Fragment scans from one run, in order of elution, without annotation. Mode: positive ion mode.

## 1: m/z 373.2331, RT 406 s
[
(90.9765,9999),
(158.9650,455),
(327.2260,9486),
(328.2359,1863),
(373.2385,2023)
]

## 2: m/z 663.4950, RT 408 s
[
(62.9051,75),
(64.9056,78),
(649.6842,98),
(663.4949,9999)
]

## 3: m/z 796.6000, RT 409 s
[
(86.0964,2066),
(124.9998,515),
(146.9817,1900),
(184.0733,9999)
]

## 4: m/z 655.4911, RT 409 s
[
(317.2079,6933),
(318.2169,909),
(616.5792,1329),
(655.4891,9999)
]

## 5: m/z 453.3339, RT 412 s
[
(80.9480,505),
(90.9772,2287),
(187.0365,9999),
(200.7976,467),
(201.9357,453),
(243.0741,526),
(315.1958,489),
(453.3402,1609)
]

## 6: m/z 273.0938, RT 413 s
[
(50.0806,72),
(88.0764,85),
(118.9726,95),
(150.1045,693),
(152.9477,74),
(239.7314,84),
(273.0937,9999)
]

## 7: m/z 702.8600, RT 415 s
[
(90.9765,8261),
(158.9640,6557),
(184.0751,498),
(226.9512,9999),
(294.9413,1113),
(362.9292,405)
]

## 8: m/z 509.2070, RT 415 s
[
(57.0705,905),
(90.9765,9999),
(158.9660,936),
(187.8928,633),
(189.0056,630),
(248.7216,536),
(327.2258,9408),
(328.2363,2514),
(373.2327,7602),
(374.2410,1190),
(464.0357,790)
]

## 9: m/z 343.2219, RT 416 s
[
(57.0310,340),
(57.9724,352),
(72.0276,411),
(90.9775,2693),
(167.0395,410),
(243.2048,478),
(298.2222,420),
(299.1996,2098),
(343.2212,9999)
]

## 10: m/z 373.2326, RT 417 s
[
(90.9766,9999),
(327.2264,8983),
(328.2294,2453),
(373.2347,2322)
]

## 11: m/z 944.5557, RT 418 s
[
(71.0859,440),
(86.0964,5244),
(95.0863,485),
(146.9817,9999),
(281.7132,438),
(462.3760,402),
(558.9615,444),
(625.5273,1465),
(626.5251,709),
(808.5910,796),
(814.9689,410),
(825.9413,460),
(830.7311,409),
(904.9960,408)
]

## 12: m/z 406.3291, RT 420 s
[
(55.9179,374),
(90.9772,474),
(135.0042,1828),
(184.0749,532),
(203.0674,577),
(360.3228,9135),
(361.3273,2549),
(366.4138,416),
(406.3280,9999)
]

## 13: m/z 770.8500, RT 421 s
[
(86.0964,1766),
(90.9765,4218),
(158.9641,3933),
(184.0733,9999),
(226.9308,506),
(226.9511,6601),
(294.9427,446)
]

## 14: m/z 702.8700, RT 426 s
[
(90.9766,7675),
(158.9639,7865),
(226.9512,9999),
(227.9581,407),
(294.9413,878),
(362.9301,483)
]

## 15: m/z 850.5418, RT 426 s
[
(51.9479,437),
(86.0965,4519),
(146.9819,6767),
(152.9330,454),
(161.8592,537),
(184.0733,9999),
(246.2982,504),
(347.7668,563),
(374.2428,559),
(657.4932,624),
(772.1964,582)
]

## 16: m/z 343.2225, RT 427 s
[
(65.9232,275),
(89.0599,425),
(90.9774,2186),
(299.1993,1888),
(343.2215,9999)
]

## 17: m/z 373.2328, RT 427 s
[
(90.9765,9999),
(327.2265,8319),
(328.2306,2617),
(373.2346,2496)
]

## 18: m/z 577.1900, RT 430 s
[
(51.0210,463),
(62.0887,532),
(90.9766,5932),
(327.2268,7612),
(328.2347,1163),
(373.2319,9999),
(410.2420,826),
(514.1213,804)
]

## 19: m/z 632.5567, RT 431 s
[
(79.1027,415),
(80.9517,453),
(90.9764,6215),
(158.9636,4787),
(226.9510,5991),
(264.2720,599),
(326.3051,9999),
(327.3134,2690),
(354.3366,9374),
(355.3448,1914),
(622.3690,508),
(632.5574,6000)
]

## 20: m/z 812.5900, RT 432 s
[
(86.0964,1163),
(124.9997,427),
(184.0733,9999),
(185.0770,523),
(264.2679,3386),
(265.2716,621)
]

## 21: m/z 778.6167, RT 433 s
[
(86.0970,561),
(113.8428,350),
(146.9833,2778),
(164.8381,386),
(184.0757,1599),
(272.7890,452),
(310.1032,440),
(425.7805,440),
(504.7785,453),
(597.4952,844),
(778.6144,9999)
]

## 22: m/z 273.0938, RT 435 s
[
(56.0783,72),
(62.0649,80),
(62.9825,105),
(90.9770,82),
(150.1037,155),
(153.0807,87),
(273.0938,9999)
]

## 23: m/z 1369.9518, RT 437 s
[
(57.0705,693),
(145.8714,512),
(146.9828,619),
(162.1370,513),
(315.1479,540),
(383.1454,2434),
(439.2035,7978),
(440.2140,3344),
(495.2657,9999),
(496.2669,3945),
(497.2802,690),
(551.3281,4130),
(552.3424,2189),
(607.4020,3029),
(608.4050,2759),
(663.4499,6371),
(664.4576,4824),
(1075.0311,673)
]

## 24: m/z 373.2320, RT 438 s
[
(90.9765,9545),
(158.9656,413),
(327.2262,9999),
(328.2301,2398),
(373.2361,2195)
]

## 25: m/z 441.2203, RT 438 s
[
(59.0611,1168),
(90.9766,9999),
(158.9657,1030),
(169.1313,446),
(201.0285,563),
(271.1576,713),
(327.2256,8490),
(328.2315,1405),
(373.2316,9608),
(374.2422,2245),
(375.7985,515),
(408.4830,467)
]

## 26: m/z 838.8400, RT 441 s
[
(86.0966,2373),
(90.9766,4187),
(125.0013,436),
(146.9835,1311),
(158.9637,5034),
(184.0732,9999),
(185.0790,623),
(226.9512,7519),
(294.9416,1248),
(362.9304,560),
(430.9211,478)
]

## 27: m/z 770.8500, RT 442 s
[
(86.0971,1277),
(90.9764,4980),
(158.9639,4709),
(184.0733,9999),
(226.9512,6899),
(294.9420,842)
]

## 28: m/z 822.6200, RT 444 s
[
(86.0963,2357),
(146.9819,2666),
(184.0732,9999)
]

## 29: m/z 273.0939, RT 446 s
[
(108.0574,50),
(118.9638,66),
(118.9726,84),
(150.1044,330),
(193.9052,67),
(233.0784,120),
(267.1191,78),
(273.0937,9999)
]

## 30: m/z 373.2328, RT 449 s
[
(90.9766,9940),
(327.2263,9999),
(328.2296,2328)
]

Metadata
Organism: Homo sapiens
Instrument: Q Exactive
Preparation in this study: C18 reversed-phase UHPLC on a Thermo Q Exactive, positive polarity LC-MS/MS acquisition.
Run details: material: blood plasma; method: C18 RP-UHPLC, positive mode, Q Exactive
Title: ONR HumanStudy
MassIVE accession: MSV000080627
